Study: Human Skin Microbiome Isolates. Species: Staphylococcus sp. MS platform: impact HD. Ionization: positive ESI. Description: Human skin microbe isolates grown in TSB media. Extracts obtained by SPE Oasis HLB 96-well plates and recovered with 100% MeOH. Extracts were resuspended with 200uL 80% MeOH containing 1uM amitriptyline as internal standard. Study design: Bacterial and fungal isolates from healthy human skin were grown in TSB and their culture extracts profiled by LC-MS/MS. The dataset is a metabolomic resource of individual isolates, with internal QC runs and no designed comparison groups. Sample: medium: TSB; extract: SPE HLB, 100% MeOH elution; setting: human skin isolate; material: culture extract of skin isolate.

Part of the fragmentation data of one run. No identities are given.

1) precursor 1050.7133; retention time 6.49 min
199.1607 <18> 227.1600 <24> 342.1933 <37> 352.2381 <20> 455.2833 <53> 456.2863 <18> 465.3267 <21> 483.3404 <33> 568.3677 <23> 596.4272 <41> 699.4651 <100> 700.4698 <33> 937.6263 <18> 1050.7136 <81>

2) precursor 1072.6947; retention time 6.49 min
828.5027 <1> 1072.6962 <100>

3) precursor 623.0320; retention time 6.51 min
289.9310 <6> 331.9440 <11> 351.9502 <9> 393.9628 <24> 413.9703 <15> 415.9651 <15> 455.9820 <18> 457.9781 <8> 475.9880 <23> 477.9854 <38> 540.0035 <100> 541.0071 <9> 558.0153 <29> 623.0314 <94>

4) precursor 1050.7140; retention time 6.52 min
227.1570 <33> 342.1920 <47> 352.2406 <28> 370.2516 <20> 455.2839 <58> 456.2829 <21> 465.3290 <28> 483.3366 <36> 568.3704 <29> 596.4235 <35> 699.4631 <100> 700.4674 <36> 937.6365 <21> 1050.7148 <83>

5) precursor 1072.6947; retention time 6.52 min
1071.6997 <2> 1072.6976 <100>

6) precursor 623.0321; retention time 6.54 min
289.9315 <7> 331.9437 <11> 351.9510 <10> 353.9481 <5> 393.9638 <23> 413.9699 <14> 415.9668 <14> 455.9821 <21> 475.9904 <24> 477.9848 <37> 540.0036 <100> 541.0063 <10> 558.0151 <33> 623.0319 <86>

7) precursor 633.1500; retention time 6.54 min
223.0512 <2> 225.0400 <2> 226.9325 <2> 284.9988 <2> 286.9884 <1> 299.0487 <2> 301.0467 <2> 355.0594 <3> 356.0532 <2> 357.0604 <3> 358.0565 <2> 633.1508 <100>

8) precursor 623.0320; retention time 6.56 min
289.9315 <7> 331.9443 <13> 351.9533 <8> 393.9641 <23> 413.9710 <14> 415.9655 <13> 455.9832 <21> 457.9775 <5> 475.9901 <23> 477.9864 <42> 540.0038 <98> 541.0074 <9> 558.0157 <34> 623.0321 <100>

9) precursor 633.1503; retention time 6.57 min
223.0466 <2> 224.0489 <1> 225.0284 <1> 284.9948 <3> 299.0537 <1> 300.0505 <1> 301.0467 <2> 355.0587 <3> 356.0589 <2> 357.0587 <4> 358.0540 <1> 361.0171 <1> 373.0869 <1> 633.1498 <100>

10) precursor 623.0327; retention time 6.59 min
289.9301 <8> 331.9434 <14> 351.9511 <9> 393.9634 <25> 413.9700 <16> 415.9672 <16> 455.9820 <19> 457.9789 <6> 475.9895 <23> 477.9847 <41> 540.0045 <100> 541.0073 <9> 558.0144 <36> 623.0317 <93>

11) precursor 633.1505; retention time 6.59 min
223.0459 <2> 227.0229 <1> 268.9834 <2> 284.9939 <3> 286.9956 <2> 299.0552 <2> 300.0523 <1> 301.0511 <2> 355.0658 <2> 356.0660 <2> 357.0591 <4> 358.0644 <1> 361.0151 <1> 633.1498 <100>

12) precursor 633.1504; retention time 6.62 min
223.0436 <4> 226.9320 <3> 357.0589 <5> 633.1504 <100>

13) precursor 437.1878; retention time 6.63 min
183.1270 <5> 184.8676 <7> 229.1385 <13> 321.1253 <5> 326.1914 <6> 435.1929 <5> 437.1868 <100>

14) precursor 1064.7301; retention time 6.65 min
199.1610 <24> 227.1574 <32> 342.1933 <36> 455.2839 <71> 479.3431 <28> 497.3574 <32> 568.3673 <30> 610.4432 <36> 685.4519 <38> 686.4532 <21> 699.4683 <90> 700.4674 <35> 1036.7300 <21> 1064.7272 <100>

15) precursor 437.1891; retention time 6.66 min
70.0293 <5> 229.1367 <11> 303.1100 <11> 326.1914 <8> 435.2655 <5> 437.1866 <100>

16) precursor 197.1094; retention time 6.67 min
70.0297 <30> 72.0453 <10> 98.0292 <63> 100.0451 <8> 108.0222 <5> 110.0320 <6> 124.0845 <27> 141.1140 <10> 149.0851 <10> 153.0436 <5> 154.0492 <100> 169.1146 <14> 195.0968 <6> 197.1080 <34>

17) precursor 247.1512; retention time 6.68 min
83.0266 <5> 98.0282 <5> 107.0322 <9> 120.0528 <12> 124.0595 <100> 125.0637 <9> 148.0632 <24> 153.0441 <3> 154.0501 <9> 165.0906 <8> 189.0927 <5> 206.1162 <4>

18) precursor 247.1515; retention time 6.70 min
70.0313 <5> 83.0279 <6> 103.0244 <5> 107.0309 <9> 120.0526 <15> 124.0602 <100> 125.0637 <6> 148.0629 <30> 154.0494 <17> 165.0909 <9> 172.0881 <3>

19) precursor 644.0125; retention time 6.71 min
120.9841 <5> 255.2182 <31> 283.2505 <100> 284.2608 <8> 285.2607 <6> 311.2831 <22> 312.2891 <7> 523.4781 <6> 640.5873 <9> 641.5951 <13> 642.4196 <15> 644.0085 <6>

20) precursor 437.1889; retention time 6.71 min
229.1369 <11> 435.2642 <5> 437.1881 <100>

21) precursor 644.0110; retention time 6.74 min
255.2199 <22> 283.2499 <100> 284.2540 <23> 285.2604 <4> 311.2836 <26> 312.2866 <9> 640.5845 <5> 641.5969 <14> 642.4292 <9>

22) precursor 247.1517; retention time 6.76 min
83.0278 <7> 98.0286 <6> 107.0320 <11> 120.0538 <8> 124.0602 <100> 125.0640 <8> 148.0635 <30> 154.0490 <5> 165.0928 <8>

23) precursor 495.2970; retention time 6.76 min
493.2248 <4> 495.2959 <100>

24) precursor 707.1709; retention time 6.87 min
194.9825 <2> 225.0313 <2> 286.9908 <2> 299.0511 <2> 300.0582 <2> 301.0482 <3> 355.0641 <3> 356.0637 <3> 357.0612 <4> 358.0582 <2> 361.0191 <2> 537.4868 <18> 538.4845 <6> 707.1712 <100>

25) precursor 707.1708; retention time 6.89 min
194.9852 <1> 223.0481 <2> 224.0464 <1> 299.0467 <1> 301.0493 <1> 355.0584 <3> 356.0625 <3> 357.0566 <3> 358.0608 <1> 359.0153 <1> 361.0208 <3> 431.0803 <2> 537.4844 <6> 707.1710 <100>

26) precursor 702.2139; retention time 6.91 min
167.0340 <15> 223.0462 <44> 284.9954 <32> 299.0507 <41> 341.0095 <13> 355.0609 <100> 356.0628 <38> 357.0582 <27> 359.0175 <40> 361.0162 <13> 371.0903 <19> 372.0938 <16> 429.0815 <14> 430.0821 <14>

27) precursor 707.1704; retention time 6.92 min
223.0484 <1> 284.9941 <1> 299.0469 <2> 300.0531 <3> 341.0100 <1> 355.0625 <3> 356.0594 <2> 357.0585 <4> 359.0240 <2> 361.0151 <2> 431.0851 <2> 537.4838 <5> 538.4911 <1> 707.1700 <100>

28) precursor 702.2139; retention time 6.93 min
167.0367 <18> 194.9837 <18> 223.0452 <45> 266.9852 <17> 284.9980 <48> 299.0497 <55> 300.0515 <20> 355.0609 <100> 356.0618 <40> 357.0609 <22> 359.0192 <59> 360.0214 <17> 371.0905 <21> 429.0824 <27>

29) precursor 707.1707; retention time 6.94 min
194.9832 <1> 223.0470 <2> 225.0480 <2> 300.0529 <2> 301.0512 <2> 355.0606 <4> 356.0613 <1> 357.0571 <4> 359.0213 <1> 361.0143 <4> 431.0795 <2> 537.4820 <5> 538.4857 <1> 707.1704 <100>

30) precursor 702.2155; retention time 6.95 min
73.0130 <15> 194.9826 <25> 223.0470 <53> 225.0269 <26> 281.0370 <16> 284.9978 <26> 297.0674 <18> 299.0498 <50> 355.0597 <100> 356.0622 <24> 357.0553 <12> 359.0189 <52> 371.0905 <13> 429.0850 <17>

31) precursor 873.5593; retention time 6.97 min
112.0924 <1> 285.2285 <2> 437.1964 <1> 631.3279 <6> 632.3308 <1> 633.3341 <1> 645.3467 <6> 646.3431 <3> 647.3552 <2> 873.5578 <100>

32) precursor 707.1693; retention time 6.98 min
80.9141 <5> 194.9838 <23> 196.9770 <6> 284.9978 <5> 301.0469 <5> 355.0657 <8> 361.0213 <5> 495.2586 <5> 537.4849 <44> 538.4857 <17> 707.1702 <100>

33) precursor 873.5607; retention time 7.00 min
194.9831 <1> 285.2284 <1> 342.7603 <1> 631.3312 <8> 632.3367 <2> 645.3469 <7> 646.3540 <1> 873.5577 <100>

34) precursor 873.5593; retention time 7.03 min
631.3313 <9> 632.3436 <3> 645.3473 <8> 803.4770 <3> 873.5600 <100>

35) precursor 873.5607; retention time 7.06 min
196.9755 <2> 631.3364 <3> 645.3476 <8> 789.4788 <3> 790.4675 <2> 873.5598 <100>

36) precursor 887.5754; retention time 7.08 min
226.9330 <1> 299.2489 <1> 300.2480 <1> 524.4700 <1> 645.2449 <1> 645.3461 <11> 646.3502 <3> 647.3521 <1> 887.5751 <100>

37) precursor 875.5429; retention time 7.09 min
299.2419 <2> 523.4707 <2> 631.3315 <2> 789.4664 <2> 873.5587 <25> 875.5414 <100>

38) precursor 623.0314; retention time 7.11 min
289.9313 <7> 331.9441 <12> 351.9499 <9> 393.9636 <25> 413.9697 <16> 415.9661 <14> 455.9824 <21> 457.9798 <6> 475.9892 <25> 477.9846 <41> 540.0036 <100> 541.0057 <9> 558.0148 <36> 623.0311 <85>

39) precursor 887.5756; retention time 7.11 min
299.2456 <1> 300.2452 <1> 524.4801 <1> 645.3456 <10> 646.3477 <3> 647.3483 <1> 887.5744 <100>

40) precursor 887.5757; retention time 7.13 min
299.2498 <2> 300.2494 <1> 645.3467 <10> 646.3509 <3> 647.3486 <1> 887.5754 <100>

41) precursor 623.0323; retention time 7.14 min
289.9307 <7> 331.9437 <10> 351.9506 <6> 393.9627 <19> 413.9712 <11> 415.9664 <13> 455.9843 <20> 457.9779 <6> 475.9901 <18> 477.9855 <31> 540.0038 <90> 541.0055 <9> 558.0145 <27> 623.0315 <100>

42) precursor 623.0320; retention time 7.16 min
289.9309 <7> 331.9437 <12> 351.9500 <9> 393.9632 <22> 413.9708 <14> 415.9664 <15> 455.9826 <19> 457.9786 <8> 475.9897 <23> 477.9858 <34> 540.0041 <100> 541.0068 <9> 558.0149 <31> 623.0319 <93>

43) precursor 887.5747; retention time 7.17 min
299.2488 <1> 300.2551 <1> 524.4702 <1> 525.4781 <1> 645.3470 <10> 646.3476 <2> 647.3502 <1> 887.5747 <100>

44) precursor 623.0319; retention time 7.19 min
329.9470 <7> 331.9441 <14> 351.9507 <11> 393.9626 <24> 413.9701 <16> 415.9659 <15> 455.9821 <22> 457.9790 <7> 475.9900 <25> 477.9853 <40> 540.0035 <100> 541.0064 <11> 558.0145 <34> 623.0319 <87>

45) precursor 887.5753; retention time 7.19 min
299.2453 <2> 300.2491 <1> 523.4625 <1> 645.2874 <1> 645.3462 <12> 646.3480 <2> 647.3589 <1> 887.5748 <100>

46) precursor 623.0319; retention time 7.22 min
289.9315 <5> 331.9445 <13> 351.9492 <7> 393.9642 <21> 413.9706 <16> 415.9660 <14> 455.9820 <21> 457.9787 <7> 475.9897 <23> 477.9861 <38> 540.0038 <100> 541.0068 <10> 558.0150 <33> 623.0321 <99>

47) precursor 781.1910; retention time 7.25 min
223.0458 <3> 299.0493 <4> 300.0514 <4> 301.0453 <3> 355.0599 <11> 356.0603 <5> 357.0581 <8> 358.0579 <3> 359.0174 <4> 360.0216 <4> 361.0125 <5> 373.0892 <3> 431.0811 <4> 781.1904 <100>

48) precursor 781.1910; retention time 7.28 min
223.0440 <3> 225.0434 <3> 285.0020 <3> 299.0491 <9> 301.0497 <4> 355.0616 <8> 356.0591 <7> 357.0623 <10> 358.0596 <3> 359.0227 <4> 360.0207 <4> 361.0144 <4> 371.0930 <4> 781.1905 <100>

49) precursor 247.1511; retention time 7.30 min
83.0307 <4> 107.0320 <14> 120.0541 <6> 124.0598 <100> 125.0632 <8> 148.0635 <19> 154.0499 <7> 165.0926 <10> 189.0945 <4>

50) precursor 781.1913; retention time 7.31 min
167.0357 <4> 284.9984 <5> 285.9980 <4> 299.0486 <4> 301.0424 <5> 355.0619 <11> 356.0631 <11> 357.0614 <5> 359.0180 <5> 360.0203 <4> 361.0200 <4> 371.0889 <3> 373.0930 <4> 781.1924 <100>

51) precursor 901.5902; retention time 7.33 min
194.9844 <2> 299.2492 <2> 365.0964 <1> 538.4825 <1> 631.3418 <1> 645.3450 <5> 646.3477 <1> 659.3576 <2> 660.3708 <1> 901.5900 <100>

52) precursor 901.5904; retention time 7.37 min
194.9825 <2> 314.2668 <1> 538.4901 <1> 645.3497 <4> 646.3517 <1> 659.3692 <5> 660.3607 <1> 901.5911 <100>

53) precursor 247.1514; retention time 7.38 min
107.0321 <7> 120.0530 <12> 124.0602 <100> 125.0632 <8> 148.0618 <23> 149.0652 <4> 165.0906 <5>

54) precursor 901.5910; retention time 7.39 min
194.9826 <2> 239.0797 <2> 314.2650 <1> 645.3487 <7> 646.3484 <4> 647.3582 <1> 659.3688 <3> 660.3655 <2> 901.5887 <100>

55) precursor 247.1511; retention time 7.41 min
83.0277 <3> 107.0315 <12> 120.0524 <7> 124.0599 <100> 125.0623 <7> 148.0621 <32> 154.0507 <4> 165.0907 <11>

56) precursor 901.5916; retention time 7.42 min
242.8318 <2> 314.2681 <2> 645.3474 <7> 646.3607 <3> 659.3613 <4> 901.5895 <100>

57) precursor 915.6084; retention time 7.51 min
80.9130 <1> 299.2423 <1> 300.2483 <2> 327.2807 <1> 328.2851 <1> 645.3508 <7> 646.3550 <2> 673.3790 <3> 674.3743 <1> 915.6062 <100>

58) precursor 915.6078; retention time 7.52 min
284.7999 <1> 299.2421 <1> 300.2482 <1> 328.2786 <1> 552.5121 <1> 645.3459 <4> 646.3541 <2> 647.3536 <1> 673.3813 <3> 674.3760 <1> 915.6065 <100>

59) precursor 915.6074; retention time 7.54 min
299.2451 <2> 327.2814 <1> 328.2812 <1> 645.3469 <7> 646.3540 <2> 673.3831 <3> 674.3706 <1> 675.3798 <1> 855.2034 <1> 915.6068 <100>

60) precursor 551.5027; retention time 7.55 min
95.0542 <28> 123.0127 <13> 137.1081 <16> 183.1274 <13> 229.1383 <54> 551.5032 <100>
